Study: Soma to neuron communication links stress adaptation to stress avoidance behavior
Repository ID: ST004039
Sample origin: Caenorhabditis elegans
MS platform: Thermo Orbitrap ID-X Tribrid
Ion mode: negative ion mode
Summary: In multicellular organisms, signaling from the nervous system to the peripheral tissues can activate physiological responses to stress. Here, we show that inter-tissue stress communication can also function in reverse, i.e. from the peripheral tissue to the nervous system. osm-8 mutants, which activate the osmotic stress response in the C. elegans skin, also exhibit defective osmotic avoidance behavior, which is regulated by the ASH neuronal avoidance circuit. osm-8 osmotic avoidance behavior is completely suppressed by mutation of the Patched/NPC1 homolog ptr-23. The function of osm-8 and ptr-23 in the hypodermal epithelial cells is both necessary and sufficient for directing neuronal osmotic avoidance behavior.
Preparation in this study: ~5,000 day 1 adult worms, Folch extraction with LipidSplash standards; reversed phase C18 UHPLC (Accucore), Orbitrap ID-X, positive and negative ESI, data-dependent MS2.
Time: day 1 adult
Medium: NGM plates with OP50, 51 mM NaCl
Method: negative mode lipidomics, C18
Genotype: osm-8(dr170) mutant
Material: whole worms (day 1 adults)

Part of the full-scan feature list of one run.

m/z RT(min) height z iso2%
583.458 3.79 7.9e4 - -
565.447 3.79 7.1e4 - -
639.484 3.79 6.6e4 - -
844.497 3.79 6.0e4 - -
597.473 3.79 5.9e4 - -
353.160 3.79 5.4e4 - -
429.285 3.79 5.1e4 - -
537.452 3.79 4.8e4 - -
590.346 3.82 1.4e5 - -
595.458 3.82 5.9e4 - -
537.416 3.82 5.5e4 - -
611.453 3.82 5.0e4 - -
455.374 3.84 1.9e5 - -
414.358 3.84 1.1e5 - -
746.461 3.84 8.3e4 - -
576.330 3.84 8.2e4 - -
576.094 3.84 5.0e4 - -
379.321 3.84 4.8e4 - -
427.306 3.87 2.3e5 - -
425.363 3.87 1.1e5 - -
788.471 3.87 1.1e5 - -
581.442 3.87 7.3e4 - -
418.216 3.87 4.6e4 - -
503.125 3.87 4.2e4 - -
555.354 3.87 4.0e4 - -
575.346 3.89 1.9e5 - -
718.429 3.89 1.5e5 - -
309.205 3.89 1.2e5 - -
592.362 3.89 8.4e4 - -
567.463 3.89 8.0e4 - -
309.171 3.89 7.4e4 - -
439.306 3.92 1.9e5 1 -
495.405 3.92 1.3e5 - -
412.351 3.92 9.8e4 - -
520.304 3.92 9.6e4 - -
527.359 3.92 9.0e4 - -
441.213 3.92 5.3e4 - -
452.382 3.92 4.7e4 - -
385.236 3.94 2.4e5 - -
313.078 3.94 1.8e5 - -
481.426 3.94 1.0e5 - -
439.182 3.94 9.8e4 - -
616.362 3.94 7.3e4 - -
301.093 3.94 5.3e4 - -
581.479 3.94 5.0e4 - -
311.113 3.94 4.9e4 - -
611.489 3.94 4.8e4 - -
591.302 3.94 4.4e4 - -
571.421 3.94 4.3e4 - -
577.322 3.94 3.8e4 - -
469.317 3.97 7.8e4 - -
403.161 3.97 6.3e4 - -
649.111 3.97 5.7e4 - -
860.491 3.97 5.5e4 - -
499.327 3.97 4.7e4 - -
898.543 3.97 4.0e4 - -
431.316 3.99 2.6e5 - -
582.377 3.99 2.5e5 - -
463.327 3.99 2.1e5 - -
491.337 3.99 1.0e5 - -
674.403 3.99 6.8e4 - -
770.461 3.99 6.2e4 - -
772.476 3.99 5.7e4 - -
255.241 3.99 5.1e4 - -
506.325 4.02 2.0e5 - -
561.095 4.02 1.7e5 1 -
451.379 4.02 1.5e5 - -
522.320 4.02 1.3e5 - -
335.220 4.02 8.7e4 - -
886.543 4.02 5.9e4 - -
387.238 4.02 5.7e4 - -
535.436 4.02 5.4e4 - -
589.286 4.02 4.6e4 - -
549.255 4.02 4.5e4 - -
427.233 4.02 4.3e4 - -
680.414 4.04 1.3e5 - -
608.393 4.04 1.0e5 - -
813.470 4.04 7.7e4 - -
465.395 4.04 7.4e4 - -
814.487 4.04 5.3e4 - -
929.558 4.04 5.2e4 - -
295.119 4.04 4.9e4 - -
315.218 4.04 4.3e4 - -
579.463 4.04 4.0e4 - -
402.322 4.07 1.3e5 - -
342.301 4.07 1.1e5 - -
910.544 4.07 9.9e4 1 -
744.445 4.07 7.8e4 - -
495.172 4.07 7.6e4 - -
386.239 4.07 6.8e4 - -
872.529 4.07 6.2e4 - -
443.192 4.07 5.9e4 - -
523.436 4.07 5.9e4 - -
447.260 4.07 5.5e4 - -
545.260 4.07 5.1e4 - -
561.291 4.07 4.9e4 - -
302.220 4.07 4.9e4 - -
358.195 4.07 4.9e4 - -
559.312 4.07 4.7e4 - -
441.249 4.07 4.2e4 - -
393.176 4.07 4.2e4 - -
433.171 4.07 3.8e4 - -
429.322 4.10 2.1e5 - -
359.153 4.10 1.6e5 - -
509.421 4.10 1.5e5 - -
360.192 4.10 1.2e5 - -
395.353 4.10 1.2e5 - -
541.374 4.10 1.2e5 - -
291.091 4.10 1.1e5 - -
492.318 4.10 9.2e4 - -
355.321 4.10 8.3e4 - -
465.298 4.10 7.6e4 - -
583.189 4.10 6.9e4 - -
389.145 4.10 5.7e4 - -
309.280 4.10 5.4e4 - -
732.445 4.10 5.2e4 - -
643.156 4.10 5.0e4 - -
393.213 4.10 5.0e4 - -
421.244 4.10 4.8e4 - -
800.471 4.10 4.6e4 - -
874.543 4.10 4.5e4 - -
383.353 4.10 4.2e4 - -
529.301 4.10 3.7e4 - -
562.312 4.12 2.3e5 - -
457.296 4.12 9.0e4 - -
559.350 4.12 7.4e4 - -
286.000 4.12 6.0e4 - -
258.106 4.12 5.4e4 - -
274.101 4.12 5.0e4 - -
367.228 4.12 4.0e4 - -
569.369 4.15 9.3e4 - -
299.026 4.15 8.1e4 - -
752.471 4.15 7.9e4 - -
758.460 4.15 7.9e4 - -
578.346 4.15 7.9e4 - -
930.569 4.15 5.1e4 - -
481.353 4.15 4.6e4 - -
734.461 4.17 1.0e5 - -
491.286 4.17 4.3e4 - -
913.563 4.17 4.1e4 - -
902.539 4.17 3.9e4 - -
367.249 4.17 3.9e4 - -
569.137 4.20 1.6e5 1 -
545.369 4.20 7.8e4 - -
916.532 4.20 7.7e4 - -
525.452 4.20 5.4e4 - -
331.213 4.20 4.1e4 - -
323.220 4.22 7.5e4 - -
826.487 4.22 6.5e4 - -
904.554 4.22 6.0e4 - -
510.424 4.22 5.5e4 - -
353.160 4.22 5.3e4 - -
808.476 4.22 5.3e4 - -
802.487 4.22 4.0e4 - -
257.212 4.22 3.8e4 - -
250.145 4.22 3.8e4 - -
892.533 4.22 3.8e4 - -
609.510 4.25 5.9e4 - -
618.377 4.25 4.9e4 - -
760.477 4.25 4.3e4 - -
513.416 4.25 3.9e4 - -
459.296 4.25 3.8e4 - -
465.198 4.27 2.5e5 - -
293.070 4.27 1.9e5 - -
604.362 4.27 1.6e5 - -
828.502 4.27 6.5e4 - -
349.186 4.27 4.5e4 - -
398.233 4.30 2.1e5 - -
255.241 4.30 7.4e4 - -
620.357 4.30 5.3e4 - -
288.292 4.30 4.9e4 - -
630.377 4.30 4.9e4 - -
443.301 4.30 4.6e4 - -
589.286 4.30 4.3e4 - -
405.249 4.30 4.0e4 - -
455.301 4.30 3.8e4 - -
531.354 4.32 6.0e4 - -
898.544 4.32 5.6e4 - -
397.259 4.32 3.9e4 - -
706.429 4.35 1.3e5 1 -
606.378 4.35 1.3e5 - -
650.404 4.35 1.2e5 - -
393.213 4.35 5.1e4 - -
914.539 4.35 4.7e4 - -
577.323 4.35 4.3e4 - -
317.977 4.35 3.7e4 - -
421.344 4.37 2.3e5 - -
398.306 4.37 8.4e4 - -
485.348 4.37 4.6e4 - -
495.442 4.37 4.1e4 - -
563.307 4.37 3.8e4 - -
409.368 4.40 7.4e4 - -
888.559 4.40 6.5e4 - -
796.476 4.40 5.9e4 - -
521.224 4.40 4.5e4 - -
455.338 4.40 4.1e4 - -
591.302 4.40 4.1e4 - -
563.235 4.40 3.9e4 - -
494.325 4.42 2.5e5 - -
584.220 4.42 1.1e5 - -
